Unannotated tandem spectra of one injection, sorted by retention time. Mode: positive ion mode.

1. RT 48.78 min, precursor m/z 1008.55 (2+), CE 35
- 758.56 29.0
- 836.60 55.3
- 837.22 36.1
- 845.52 27.5
- 932.53 67.2
- 951.42 100.0
- 971.56 37.6
- 1045.55 57.0
- 1084.62 29.1
- 1201.75 59.5

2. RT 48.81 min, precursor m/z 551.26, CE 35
- 252.06 20.9
- 437.16 9.8
- 438.17 11.4
- 506.41 12.2
- 515.18 8.4
- 516.29 12.9
- 523.18 29.6
- 532.49 9.9
- 533.35 62.4
- 534.31 100.0

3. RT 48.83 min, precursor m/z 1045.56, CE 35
- 521.26 10.3
- 758.48 14.3
- 983.59 7.9
- 1001.56 32.2
- 1010.60 8.3
- 1014.86 7.5
- 1015.66 27.7
- 1026.80 13.8
- 1027.61 100.0
- 1028.67 36.1

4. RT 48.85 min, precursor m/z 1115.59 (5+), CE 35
- 932.50 50.2
- 1099.32 85.3
- 1100.23 65.7
- 1103.04 76.2
- 1103.68 52.0
- 1171.52 73.3
- 1201.68 55.2
- 1224.94 100.0
- 1225.57 63.1
- 1229.13 46.7

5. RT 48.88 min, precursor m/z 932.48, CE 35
- 741.60 15.6
- 758.48 22.3
- 884.50 11.8
- 888.59 29.4
- 896.50 15.7
- 897.57 12.2
- 902.51 41.5
- 913.72 37.9
- 914.58 100.0
- 915.59 44.8

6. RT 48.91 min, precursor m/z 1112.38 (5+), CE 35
- 1053.26 61.5
- 1171.58 57.4
- 1196.38 55.7
- 1201.65 52.7
- 1220.81 33.1
- 1225.18 100.0
- 1281.96 47.8
- 1344.01 32.8
- 1437.61 42.3
- 1438.63 33.3

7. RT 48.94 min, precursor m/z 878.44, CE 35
- 664.44 11.7
- 761.30 15.4
- 765.45 52.7
- 779.39 14.8
- 833.44 18.7
- 843.46 17.2
- 850.50 64.7
- 859.52 11.7
- 860.40 92.6
- 861.41 100.0

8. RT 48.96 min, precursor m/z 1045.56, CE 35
- 758.68 13.3
- 845.49 10.7
- 1001.56 37.1
- 1009.66 12.5
- 1010.65 9.8
- 1015.52 37.3
- 1027.03 32.7
- 1027.70 100.0
- 1028.66 48.4
- 1030.30 8.4

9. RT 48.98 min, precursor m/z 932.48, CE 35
- 741.49 14.1
- 758.49 15.9
- 884.41 12.8
- 888.63 21.5
- 896.62 10.9
- 902.61 35.8
- 909.78 7.6
- 913.64 18.0
- 914.53 100.0
- 915.48 37.0

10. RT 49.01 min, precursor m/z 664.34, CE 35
- 347.28 7.1
- 533.27 6.8
- 550.27 8.3
- 551.34 30.1
- 619.32 22.2
- 629.34 17.4
- 636.49 37.9
- 645.68 31.0
- 646.47 69.8
- 647.38 100.0

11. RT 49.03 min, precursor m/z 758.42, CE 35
- 479.42 11.3
- 567.25 9.2
- 698.46 16.8
- 714.36 30.8
- 721.90 8.1
- 723.53 10.8
- 724.55 8.7
- 739.62 21.6
- 740.40 100.0
- 741.53 88.3

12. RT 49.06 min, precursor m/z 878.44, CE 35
- 551.24 13.0
- 761.49 14.1
- 765.39 65.3
- 779.37 13.9
- 833.40 20.5
- 843.44 17.6
- 850.55 63.1
- 859.84 33.9
- 860.62 100.0
- 861.48 96.3

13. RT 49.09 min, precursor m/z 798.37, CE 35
- 343.29 3.3
- 456.29 2.6
- 571.43 2.8
- 669.39 100.0
- 726.49 2.5
- 753.58 3.5
- 770.36 26.2
- 779.59 5.4
- 780.48 13.4
- 781.43 11.5

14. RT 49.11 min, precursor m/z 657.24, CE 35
- 204.08 18.2
- 366.20 61.4
- 542.64 11.0
- 562.90 10.8
- 613.01 10.6
- 621.16 21.4
- 628.30 12.0
- 638.70 100.0
- 639.55 52.3
- 649.12 11.4

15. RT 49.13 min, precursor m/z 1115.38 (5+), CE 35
- 932.53 36.5
- 951.38 47.3
- 1045.67 33.9
- 1099.31 56.8
- 1099.94 31.6
- 1103.26 60.3
- 1171.27 66.5
- 1201.74 35.0
- 1225.20 100.0
- 1281.32 30.1

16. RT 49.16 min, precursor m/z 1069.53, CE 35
- 669.39 32.6
- 980.59 8.4
- 997.60 21.9
- 998.56 12.1
- 1025.59 62.2
- 1041.54 100.0
- 1050.89 16.2
- 1051.65 48.1
- 1052.62 19.8
- 1055.58 10.1

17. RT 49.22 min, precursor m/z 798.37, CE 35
- 343.28 2.9
- 651.46 2.9
- 669.33 100.0
- 726.37 2.5
- 753.51 3.7
- 763.33 3.1
- 770.57 24.5
- 779.72 6.2
- 780.50 8.9
- 781.41 12.3

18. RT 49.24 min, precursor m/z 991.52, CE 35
- 860.54 18.9
- 877.71 23.8
- 878.52 88.1
- 892.46 20.4
- 946.51 34.1
- 962.92 18.6
- 963.61 59.9
- 972.79 52.4
- 973.64 100.0
- 974.55 97.9

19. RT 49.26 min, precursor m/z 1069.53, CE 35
- 669.41 30.8
- 959.67 11.4
- 997.67 16.5
- 998.72 12.8
- 1024.91 11.1
- 1025.62 59.4
- 1041.54 100.0
- 1050.93 18.1
- 1051.66 68.0
- 1052.61 11.8

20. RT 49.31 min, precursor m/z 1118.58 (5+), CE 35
- 968.44 46.9
- 1058.91 75.5
- 1171.16 96.2
- 1178.54 43.1
- 1203.11 100.0
- 1215.38 53.3
- 1224.62 60.0
- 1232.04 79.8
- 1343.54 53.3
- 1451.68 40.2

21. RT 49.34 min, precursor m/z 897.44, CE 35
- 669.45 34.5
- 783.80 2.9
- 784.68 3.4
- 798.39 100.0
- 852.62 2.4
- 868.85 5.1
- 869.54 34.8
- 878.60 7.0
- 879.52 8.3
- 880.55 4.9

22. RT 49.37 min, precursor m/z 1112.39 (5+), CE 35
- 958.89 60.1
- 1053.25 70.7
- 1171.53 85.6
- 1196.44 62.6
- 1201.64 66.0
- 1220.78 49.3
- 1224.61 68.0
- 1225.39 100.0
- 1281.85 80.7
- 1437.56 58.2

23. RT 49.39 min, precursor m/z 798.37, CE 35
- 343.18 3.9
- 597.42 2.2
- 651.31 2.6
- 669.43 100.0
- 726.42 3.1
- 753.43 4.0
- 770.42 27.2
- 779.76 7.4
- 780.49 10.3
- 781.40 10.6

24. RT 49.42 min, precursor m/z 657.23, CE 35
- 204.00 21.2
- 366.15 40.8
- 521.07 17.7
- 542.97 19.5
- 601.50 13.7
- 612.61 22.3
- 620.55 12.1
- 621.22 15.7
- 638.22 35.4
- 639.06 100.0

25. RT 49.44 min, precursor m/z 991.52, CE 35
- 805.52 15.2
- 860.51 14.3
- 877.91 34.7
- 878.57 67.3
- 892.44 21.8
- 946.59 21.4
- 963.48 57.5
- 972.70 38.5
- 973.56 87.4
- 974.51 100.0

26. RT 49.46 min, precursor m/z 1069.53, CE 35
- 669.38 31.6
- 954.45 8.7
- 980.46 6.6
- 997.66 14.2
- 998.68 15.3
- 1023.56 6.5
- 1025.56 60.9
- 1041.59 100.0
- 1051.53 60.2
- 1052.62 12.7

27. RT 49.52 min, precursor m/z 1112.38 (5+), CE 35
- 959.21 55.2
- 1053.53 35.7
- 1171.70 46.4
- 1196.75 33.5
- 1201.63 51.5
- 1220.82 37.4
- 1225.19 100.0
- 1253.13 49.1
- 1437.53 40.8
- 1438.50 34.3

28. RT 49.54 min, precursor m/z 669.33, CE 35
- 327.13 14.3
- 343.20 28.6
- 466.29 18.0
- 554.52 21.2
- 571.33 19.2
- 597.44 100.0
- 641.25 13.4
- 650.86 19.8
- 651.72 19.6
- 652.46 25.6

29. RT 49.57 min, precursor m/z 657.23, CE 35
- 204.07 20.0
- 366.11 70.8
- 521.05 21.8
- 542.94 26.0
- 562.80 23.8
- 610.85 19.5
- 621.18 17.9
- 638.36 75.1
- 639.17 100.0
- 640.04 33.7

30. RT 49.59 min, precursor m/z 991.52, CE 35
- 664.29 13.5
- 861.30 13.2
- 876.64 13.1
- 878.41 100.0
- 946.56 15.0
- 963.14 18.6
- 963.75 51.9
- 972.75 31.7
- 973.56 89.7
- 974.47 79.2

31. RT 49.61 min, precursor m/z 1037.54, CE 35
- 571.30 22.5
- 699.38 42.5
- 716.30 18.6
- 810.53 48.4
- 873.61 29.7
- 874.56 30.8
- 891.53 43.7
- 953.75 26.2
- 1019.40 96.9
- 1020.50 100.0

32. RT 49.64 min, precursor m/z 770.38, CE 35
- 669.39 100.0
- 751.51 3.0
- 752.29 4.6
- 753.37 4.4

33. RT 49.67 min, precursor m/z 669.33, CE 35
- 327.25 11.5
- 343.26 27.4
- 466.13 20.2
- 554.43 15.2
- 571.34 15.0
- 597.40 100.0
- 634.24 10.4
- 641.40 11.9
- 651.44 25.9
- 652.43 29.9

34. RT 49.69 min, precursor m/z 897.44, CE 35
- 669.37 33.8
- 770.43 2.3
- 780.51 2.4
- 783.44 3.2
- 784.45 3.4
- 798.44 100.0
- 869.48 36.8
- 878.66 8.1
- 879.55 9.2
- 880.50 4.4

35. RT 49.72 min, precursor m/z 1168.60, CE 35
- 669.30 17.9
- 1025.78 3.6
- 1041.78 4.1
- 1051.55 4.4
- 1069.59 44.5
- 1111.17 3.4
- 1124.74 4.9
- 1140.59 100.0
- 1150.41 13.0
- 1151.37 4.1

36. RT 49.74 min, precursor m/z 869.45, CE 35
- 669.42 53.0
- 693.40 6.6
- 723.40 17.8
- 797.79 6.5
- 798.43 100.0
- 832.89 5.1
- 839.49 28.5
- 850.74 19.0
- 851.59 12.7
- 852.57 7.5

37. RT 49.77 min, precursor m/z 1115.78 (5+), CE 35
- 951.41 29.9
- 958.73 26.9
- 1045.59 27.6
- 1099.01 55.5
- 1099.74 35.3
- 1102.83 26.8
- 1171.20 43.5
- 1171.86 30.2
- 1201.67 33.6
- 1224.89 100.0

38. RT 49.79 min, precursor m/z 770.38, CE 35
- 669.39 100.0
- 740.38 2.6
- 751.36 2.4
- 752.21 5.8
- 753.32 5.2

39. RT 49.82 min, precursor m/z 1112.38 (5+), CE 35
- 959.00 45.1
- 1053.43 33.7
- 1171.75 31.8
- 1196.64 32.9
- 1201.81 27.3
- 1225.14 100.0
- 1253.18 40.0
- 1281.88 34.3
- 1343.50 34.4
- 1437.60 25.9

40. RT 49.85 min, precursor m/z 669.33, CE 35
- 327.23 11.0
- 343.25 25.6
- 466.36 19.1
- 554.42 16.5
- 571.45 14.2
- 597.39 100.0
- 639.47 10.6
- 641.49 11.4
- 651.17 26.4
- 652.28 35.0

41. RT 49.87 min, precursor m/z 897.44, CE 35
- 669.42 35.5
- 770.41 2.5
- 782.75 4.0
- 784.39 3.6
- 798.40 100.0
- 851.23 2.2
- 869.57 38.4
- 878.56 5.9
- 879.43 10.0
- 880.51 4.7

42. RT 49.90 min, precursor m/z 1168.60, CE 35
- 669.38 14.0
- 1025.62 4.1
- 1041.55 5.4
- 1068.91 4.5
- 1069.64 43.5
- 1124.75 5.5
- 1140.64 100.0
- 1149.87 5.3
- 1150.72 11.6
- 1151.75 6.3

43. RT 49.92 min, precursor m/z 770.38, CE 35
- 669.40 100.0
- 752.08 6.5
- 753.26 4.0

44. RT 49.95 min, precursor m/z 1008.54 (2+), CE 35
- 758.46 32.8
- 836.85 99.1
- 932.59 54.0
- 951.33 100.0
- 971.55 52.3
- 990.78 42.3
- 991.67 31.8
- 1045.62 64.1
- 1201.76 53.0
- 1202.82 33.4

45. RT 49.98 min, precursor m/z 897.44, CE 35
- 669.36 33.0
- 770.46 2.5
- 782.57 3.0
- 783.49 2.3
- 798.45 100.0
- 868.93 6.6
- 869.62 26.2
- 878.86 11.0
- 879.75 4.3
- 880.56 2.5

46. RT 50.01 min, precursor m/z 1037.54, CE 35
- 664.39 21.8
- 699.46 43.1
- 728.40 25.6
- 810.45 33.0
- 873.64 21.2
- 891.43 48.1
- 909.33 23.1
- 1018.60 28.7
- 1019.49 95.6
- 1020.53 100.0

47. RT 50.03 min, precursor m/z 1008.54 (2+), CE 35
- 836.72 100.0
- 932.53 51.0
- 951.06 65.0
- 951.71 39.2
- 971.48 50.7
- 989.70 30.5
- 990.71 36.7
- 1045.62 52.1
- 1084.62 30.3
- 1201.77 53.3

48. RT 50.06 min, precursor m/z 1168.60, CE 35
- 669.38 15.3
- 1041.69 4.0
- 1051.68 3.3
- 1069.05 7.3
- 1069.70 33.6
- 1096.88 3.2
- 1124.71 3.2
- 1140.60 100.0
- 1150.31 12.3
- 1151.53 8.9

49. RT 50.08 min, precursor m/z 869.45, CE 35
- 669.45 38.1
- 693.48 4.4
- 723.48 12.0
- 753.72 3.7
- 754.85 6.5
- 798.42 100.0
- 839.45 28.2
- 850.49 8.7
- 851.44 18.6
- 852.55 7.0

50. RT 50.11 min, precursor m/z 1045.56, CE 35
- 758.54 15.3
- 1001.73 33.4
- 1009.07 14.1
- 1009.95 17.7
- 1014.34 15.0
- 1015.59 24.2
- 1026.67 33.8
- 1027.59 100.0
- 1028.63 40.9
- 1030.53 13.4

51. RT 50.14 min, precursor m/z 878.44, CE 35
- 761.37 14.6
- 763.66 17.9
- 765.37 57.4
- 833.52 18.4
- 843.44 20.2
- 849.82 14.2
- 850.46 56.6
- 859.78 33.8
- 860.57 87.4
- 861.56 100.0

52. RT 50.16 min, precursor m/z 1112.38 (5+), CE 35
- 958.90 38.6
- 1053.17 47.7
- 1171.77 49.1
- 1196.64 35.7
- 1220.81 38.0
- 1224.45 31.7
- 1225.19 100.0
- 1282.06 40.5
- 1343.51 40.0
- 1438.05 45.4

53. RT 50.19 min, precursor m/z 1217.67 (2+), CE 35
- 711.35 27.7
- 1066.69 43.0
- 1123.64 28.2
- 1198.61 59.5
- 1236.81 40.2
- 1396.79 46.8
- 1608.85 65.5
- 1609.88 36.7
- 1723.80 100.0
- 1724.87 57.1

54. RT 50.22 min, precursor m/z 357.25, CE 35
- 129.10 26.4
- 130.03 24.2
- 147.12 80.0
- 183.12 50.6
- 211.03 49.8
- 260.20 18.2
- 269.00 13.6
- 270.17 15.5
- 339.12 100.0
- 340.24 12.6

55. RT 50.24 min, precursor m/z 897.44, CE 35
- 669.38 35.2
- 770.27 2.4
- 782.67 2.9
- 798.38 100.0
- 860.97 2.7
- 868.83 9.9
- 869.64 31.4
- 878.71 7.0
- 879.59 6.8
- 880.58 3.4

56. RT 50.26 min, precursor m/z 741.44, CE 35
- 514.42 9.6
- 567.42 9.3
- 627.04 13.6
- 681.40 22.2
- 705.08 13.6
- 706.25 9.5
- 707.46 16.2
- 722.41 24.8
- 723.34 82.3
- 724.42 100.0

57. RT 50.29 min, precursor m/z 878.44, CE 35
- 664.34 14.4
- 761.38 15.3
- 765.43 55.4
- 779.49 14.6
- 833.58 22.3
- 843.51 18.0
- 850.44 73.3
- 859.87 27.4
- 860.48 81.2
- 861.41 100.0

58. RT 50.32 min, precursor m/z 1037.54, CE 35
- 699.40 25.8
- 711.14 15.9
- 728.34 20.0
- 810.57 20.5
- 873.49 17.3
- 891.44 35.1
- 909.62 15.6
- 1018.59 58.1
- 1019.66 100.0
- 1020.59 69.6

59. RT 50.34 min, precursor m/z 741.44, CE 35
- 567.42 9.6
- 626.75 13.3
- 681.62 14.9
- 696.75 9.5
- 706.36 10.8
- 707.37 15.9
- 709.04 10.7
- 722.62 39.9
- 723.48 51.4
- 724.49 100.0

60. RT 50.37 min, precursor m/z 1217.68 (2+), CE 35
- 1066.68 65.6
- 1198.57 66.4
- 1199.60 86.3
- 1236.66 55.6
- 1396.88 52.9
- 1608.90 53.3
- 1609.90 46.0
- 1723.82 100.0
- 1724.82 64.7
- 1964.95 46.9

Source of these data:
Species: Homo sapiens
Instrument: Thermo LTQ XL
Study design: In-gel proteomic characterization of pooled exercise-induced sweat to deepen coverage of the sweat protein content. Pooled sweat was separated on two SDS-PAGE gels with different loading (peptide-based vs protein-based), and gel slices were analysed.
Material: sweat
Method: gel loaded with 175ug_Peptide
Fraction: gel slice 6
Treatment: exercise on treadmill
Title: The in-gel proteomic characterization of exercise-induced sweat - (part III)
Accession: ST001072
